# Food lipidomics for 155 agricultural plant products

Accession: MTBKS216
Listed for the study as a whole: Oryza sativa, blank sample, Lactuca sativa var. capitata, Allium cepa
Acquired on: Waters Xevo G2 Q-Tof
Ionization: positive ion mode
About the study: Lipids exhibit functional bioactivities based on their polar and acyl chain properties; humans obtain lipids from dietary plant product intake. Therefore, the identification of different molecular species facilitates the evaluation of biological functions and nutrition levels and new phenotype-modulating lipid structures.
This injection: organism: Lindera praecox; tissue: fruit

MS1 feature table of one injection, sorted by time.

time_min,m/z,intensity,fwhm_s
1.27,211.108,3.2e2,6
1.28,371.325,9.9e2,3
1.29,419.253,7.9e2,6
1.29,171.140,2.8e2,2
1.30,209.079,8.0e2,6
1.30,191.070,6.3e2,4
1.30,419.261,5.2e2,2
1.30,170.127,5.2e2,4
1.30,407.255,3.8e2,2
1.30,253.218,3.7e2,1
1.30,171.147,1.0e3,4
1.31,518.324,1.3e3,4
1.31,171.152,4.9e2,7
1.31,144.982,4.5e2,4
1.31,380.233,3.9e2,3
1.32,604.360,9.8e2,7
1.32,599.410,8.1e2,10
1.32,150.028,5.0e2,7
1.32,138.091,4.9e2,3
1.32,149.926,3.6e2,2
1.32,251.184,3.3e2,2
1.32,466.261,3.2e2,2
1.32,265.141,1.3e3,2
1.32,330.186,3.2e2,2
1.32,452.228,2.8e2,5
1.32,343.280,4.3e2,4
1.33,317.287,6.0e2,2
1.33,427.287,8.6e2,3
1.33,445.300,2.9e2,2
1.33,111.090,2.9e2,1
1.34,605.367,3.3e2,4
1.34,169.122,2.9e2,2
1.34,451.290,2.8e2,2
1.35,600.420,4.1e2,4
1.35,519.320,2.8e2,3
1.35,445.279,2.8e2,2
1.35,279.161,1.0e3,1
1.35,573.387,6.6e2,2
1.35,317.180,4.8e2,4
1.35,219.106,3.5e2,2
1.35,129.103,3.3e2,2
1.35,451.274,3.0e2,2
1.36,538.360,1.0e3,5
1.36,265.202,5.4e2,2
1.36,190.957,7.9e2,5
1.36,424.210,4.7e2,2
1.36,280.265,3.4e2,2
1.37,206.201,5.7e2,2
1.37,282.225,5.1e2,4
1.38,413.231,1.0e3,2
1.38,265.198,3.4e2,3
1.38,298.270,3.2e2,3
1.39,149.133,8.8e2,4
1.39,188.958,5.4e2,10
1.39,199.164,4.7e2,1
1.39,138.090,4.4e2,2
1.39,196.998,4.0e2,2
1.39,572.388,1.2e3,6
1.39,282.220,7.0e2,3
1.39,121.065,3.0e2,4
1.39,316.318,6.9e2,5
1.39,479.314,5.9e2,1
1.39,221.192,3.7e2,4
1.39,414.237,3.3e2,6
1.40,518.319,1.3e3,4
1.40,187.126,4.2e2,1
1.40,423.079,4.7e2,3
1.40,331.189,4.7e2,3
1.40,121.097,3.2e2,2
1.41,413.229,1.2e3,2
1.41,459.327,5.6e2,4
1.41,520.332,5.1e2,2
1.41,121.102,4.8e2,4
1.41,586.408,8.7e2,2
1.41,219.177,5.8e2,4
1.41,603.352,5.2e2,2
1.41,295.225,3.8e2,2
1.41,602.341,3.4e2,3
1.41,257.163,3.0e2,2
1.41,365.261,2.9e2,3
1.42,259.170,1.2e3,3
1.42,277.215,9.5e2,2
1.42,123.117,5.8e2,3
1.42,287.164,1.3e3,5
1.42,320.187,6.5e2,2
1.42,614.309,3.2e2,2
1.42,452.312,1.3e3,4
1.42,572.400,1.1e3,3
1.42,163.150,5.9e2,3
1.42,395.239,4.2e2,1
1.42,288.172,3.9e2,2
1.42,137.129,3.4e2,4
1.43,196.063,7.4e2,3
1.43,395.219,4.0e2,1
1.43,237.187,3.6e2,2
1.43,147.114,3.3e2,2
1.43,554.389,2.9e2,3
1.43,519.342,1.1e3,3
1.43,286.151,6.2e2,3
1.43,199.173,5.3e2,3
1.43,599.399,5.2e2,4
1.43,170.129,5.0e2,3
1.43,301.215,2.9e2,2
1.44,299.162,6.7e2,3
1.44,171.149,6.2e2,5
1.44,209.085,4.8e2,2
1.44,477.335,4.6e2,2
1.44,343.283,2.9e2,2
1.44,395.224,3.9e2,2
1.44,144.982,3.4e2,4
1.45,235.096,1.1e3,6
1.45,425.075,7.6e2,3
1.45,577.346,3.0e2,2
1.45,586.421,4.6e2,1
1.45,600.415,4.2e2,2
1.45,190.950,4.1e2,2
1.45,177.090,3.0e2,2
1.45,149.929,9.0e2,1
1.45,333.204,5.9e2,2
1.45,177.052,5.0e2,4
1.45,196.069,4.6e2,3
1.45,249.111,4.4e2,4
1.45,286.161,3.3e2,2
1.46,342.279,1.2e3,3
1.46,209.081,1.0e3,6
1.46,452.306,6.1e2,3
1.46,339.160,3.6e2,2
1.46,319.191,1.2e3,3
1.46,518.326,7.6e2,3
1.47,190.958,8.1e2,1
1.47,423.068,4.6e2,5
1.48,196.071,3.6e2,2
1.48,453.282,3.3e2,2
1.48,288.168,2.9e2,2
1.48,572.393,8.8e2,3
1.48,149.931,7.3e2,7
1.48,291.086,4.6e2,2
1.48,602.351,3.2e2,2
1.48,237.186,5.4e2,2
1.48,258.242,3.8e2,5
1.48,643.230,3.4e2,2
1.49,149.130,1.5e3,5
1.49,177.056,8.6e2,3
1.49,537.346,8.1e2,5
1.49,392.243,6.3e2,5
1.49,391.267,6.1e2,3
1.49,279.229,5.6e2,2
1.49,333.213,3.5e2,4
1.49,221.190,2.8e2,3
1.49,273.184,6.8e2,4
1.49,453.302,4.8e2,6
1.49,491.272,3.0e2,3
1.50,277.217,9.9e2,7
1.50,109.103,3.2e2,4
1.51,327.156,9.2e2,4
1.51,500.339,7.7e2,5
1.51,135.117,6.3e2,5
1.51,170.129,5.6e2,4
1.51,497.320,4.4e2,4
1.51,518.316,3.8e2,5
1.51,190.962,3.5e2,8
1.51,572.382,3.0e2,3
1.53,786.584,8.6e2,4
1.53,500.334,7.2e2,4
1.53,121.102,5.8e2,5
1.53,170.131,4.4e2,7
1.53,537.298,3.6e2,5
1.53,329.164,3.2e2,4
1.54,354.278,3.2e2,4
1.54,452.230,3.0e2,2
1.54,392.252,8.0e2,5
1.54,295.225,4.8e2,2
1.55,171.152,5.4e2,6
1.55,149.023,5.7e2,5
1.56,451.257,8.4e2,2
1.57,297.083,1.3e3,5
1.57,584.417,1.1e3,5
1.57,221.190,3.7e2,2
1.57,199.168,3.3e2,4
1.57,556.410,3.1e2,2
1.57,497.301,3.3e2,5
1.58,191.093,6.1e2,1
1.58,237.144,3.8e2,2
1.58,298.082,4.2e2,4
1.58,282.276,3.9e2,4
1.58,537.290,3.3e2,6
1.58,301.215,6.5e2,2
1.59,532.342,9.3e2,1
1.59,261.227,3.2e2,2
1.59,607.257,1.4e3,5
1.59,427.342,3.8e2,2
1.60,389.111,7.2e2,1
1.61,426.341,8.5e2,3
1.61,608.237,6.9e2,2
1.61,546.365,5.2e2,2
1.62,532.351,5.4e2,1
1.62,449.276,3.6e2,2
1.62,522.352,3.1e2,2
1.62,353.101,2.9e2,4
1.63,452.308,3.2e2,2
1.63,451.278,6.3e2,2
1.63,546.393,6.2e2,2
1.63,532.331,5.4e2,2
1.63,171.154,3.0e2,2
1.63,502.374,2.9e2,2
1.64,171.149,7.4e2,7
1.64,502.366,3.5e2,5
1.65,284.321,3.5e2,2
1.65,203.181,5.3e2,2
1.65,560.449,4.8e2,2
1.65,556.420,4.4e2,4
1.66,170.129,6.1e2,7
1.66,342.301,5.3e2,2
1.66,207.107,3.8e2,3
1.66,452.241,1.5e3,4
1.66,185.153,5.7e2,2
1.67,451.289,5.3e2,3
1.67,403.225,5.0e2,1
1.67,147.929,9.7e2,2
1.67,318.292,5.5e2,3
1.67,467.294,3.1e2,2
1.67,486.322,3.1e2,3
1.67,608.258,3.1e2,2
1.68,602.349,5.7e2,1
1.68,560.455,3.8e2,2
1.68,171.146,3.7e2,3
1.68,556.410,3.6e2,4
1.68,207.093,3.9e2,2
1.69,522.362,3.3e2,2
1.69,503.314,3.7e2,5
1.69,456.339,3.6e2,3
1.69,128.107,2.8e2,3
1.70,872.471,3.5e2,4
1.70,478.293,1.1e3,2
1.70,688.516,6.2e2,3
1.70,644.488,3.7e2,2
1.71,318.301,6.2e2,3
1.71,287.162,3.2e2,2
1.71,449.271,3.1e2,4
1.71,207.098,2.9e2,2
1.71,332.201,6.5e2,3
1.71,285.147,4.3e2,2
1.71,479.290,3.9e2,4
1.71,644.502,3.0e2,3
1.72,540.421,1.4e3,5
1.72,542.422,8.2e2,3
1.72,337.277,5.8e2,1
1.72,285.141,4.8e2,3
1.72,114.090,3.5e2,2
1.72,423.261,3.5e2,2
1.73,207.102,3.7e2,2
1.73,502.329,2.9e2,3
1.73,545.451,4.8e2,4
1.73,297.229,3.5e2,2
1.73,478.294,1.3e3,3
1.73,199.166,6.5e2,2
1.73,329.101,6.2e2,2
1.74,188.956,7.5e2,4
1.74,206.198,6.1e2,2
1.74,600.457,5.9e2,4
1.74,619.434,3.2e2,2
1.75,502.309,3.8e2,3
1.75,121.102,7.8e2,4
1.75,177.091,3.7e2,3
1.76,428.357,3.9e2,2
1.76,409.266,3.7e2,3
1.76,149.132,7.9e2,2
1.76,206.190,4.2e2,2
1.76,337.266,3.9e2,2
1.77,170.127,6.8e2,1
1.77,196.999,3.3e2,3
1.77,541.421,5.5e2,4
1.77,203.176,5.1e2,3
1.77,322.277,3.6e2,2
1.78,221.192,5.7e2,4
1.78,199.169,4.3e2,5
1.78,856.492,4.2e2,3
1.78,552.297,6.5e2,3
1.79,206.198,6.9e2,1
1.79,584.413,4.3e2,2
1.79,467.277,4.1e2,2
1.79,856.478,3.2e2,5
1.80,399.352,9.6e2,4
1.80,402.331,8.1e2,2
1.80,519.333,7.6e2,2
1.80,322.271,4.3e2,3
1.80,428.309,3.3e2,3
1.80,609.258,3.3e2,4
1.80,620.402,7.1e2,4
1.80,560.356,4.6e2,4
1.80,149.023,4.4e2,3
1.80,607.260,4.3e2,3
1.80,634.433,3.1e2,3
1.80,574.355,8.3e2,3
1.80,188.956,6.3e2,6
1.80,149.932,5.4e2,1
1.80,548.366,4.4e2,3
1.81,177.055,3.2e2,2
1.81,603.406,2.9e2,5
1.81,534.360,2.8e2,3
1.82,449.282,4.0e2,3
1.83,502.313,9.5e2,3
1.83,545.440,7.2e2,2
1.83,149.933,5.6e2,2
1.83,486.317,5.5e2,3
1.84,353.107,4.0e2,2
1.84,521.341,3.4e2,1
1.84,633.353,3.2e2,3
1.84,468.390,7.9e2,3
1.84,170.131,6.9e2,5
1.84,452.286,6.0e2,5
1.84,620.374,5.1e2,2
1.84,575.360,3.4e2,2
1.84,433.265,3.2e2,3
1.84,203.188,3.0e2,3
1.85,467.277,7.0e2,2
1.85,409.268,6.7e2,3
1.85,436.346,8.0e2,2
1.86,520.310,5.0e2,2
1.86,561.450,4.2e2,4
1.86,149.022,3.6e2,4
1.86,520.341,5.6e2,2
1.86,297.081,4.8e2,5
1.87,486.338,3.0e2,4
1.87,147.934,6.5e2,2
1.87,111.090,4.9e2,3
1.87,498.354,3.5e2,1
1.88,560.444,1.5e3,6
1.88,561.456,7.5e2,3
1.88,149.930,6.7e2,7
1.88,446.303,5.6e2,2
1.88,455.275,5.4e2,1
1.88,207.159,3.4e2,2
1.88,520.346,7.2e2,5
1.89,281.249,3.7e2,2
1.91,149.127,3.9e2,2
1.91,121.100,3.5e2,2
1.91,618.418,3.2e2,4
1.93,206.197,5.7e2,4
1.93,518.329,5.2e2,3
1.93,363.312,4.4e2,4
1.93,391.274,3.8e2,4
1.93,171.137,3.5e2,5
1.95,449.271,6.7e2,2
1.95,485.282,6.6e2,6
1.95,622.265,4.6e2,5
1.96,319.281,6.1e2,3
1.96,603.350,3.0e2,3
1.96,319.286,3.2e2,5
1.96,621.364,3.1e2,1
1.96,137.061,2.9e2,4
1.97,421.271,7.2e2,6
1.97,169.133,4.0e2,4
1.97,584.433,3.9e2,2
1.97,486.328,5.5e2,3
1.97,487.322,5.5e2,1
1.97,199.173,3.1e2,2
1.98,171.148,8.9e2,3
1.98,203.179,8.1e2,5
1.98,612.315,7.2e2,2
1.98,528.376,4.2e2,4
1.99,608.343,7.2e2,4
1.99,219.171,6.2e2,8
1.99,244.212,6.0e2,3
1.99,190.952,4.3e2,6
1.99,393.275,4.2e2,4
2.00,521.356,5.5e2,2
2.00,467.278,4.7e2,7
2.00,459.158,4.4e2,3
2.00,391.219,4.1e2,4
2.00,872.484,2.8e2,2
2.01,376.256,8.2e2,4
2.01,149.023,3.7e2,4
2.01,147.931,5.5e2,4
2.01,384.308,4.8e2,4
2.01,557.410,4.6e2,5
2.01,163.148,3.6e2,3
2.02,556.397,1.3e3,8
2.02,486.312,1.1e3,2
2.02,482.324,6.7e2,2
2.02,275.256,5.7e2,3
2.02,502.316,3.9e2,4
2.03,598.441,3.5e2,3
2.03,500.340,3.2e2,4
2.03,570.417,3.2e2,2
2.03,523.348,6.3e2,3
2.04,523.362,9.7e2,4
2.04,486.321,8.8e2,1
2.04,300.286,3.1e2,1
2.05,452.292,5.7e2,2
2.05,520.346,5.2e2,3
2.05,722.439,5.1e2,2
2.05,170.125,3.9e2,4
2.05,521.355,3.8e2,2
2.05,203.183,3.7e2,2
2.05,461.338,3.5e2,4
2.05,391.285,5.5e2,1
2.05,285.225,5.0e2,2
2.05,480.309,4.4e2,2
2.05,559.330,3.3e2,2
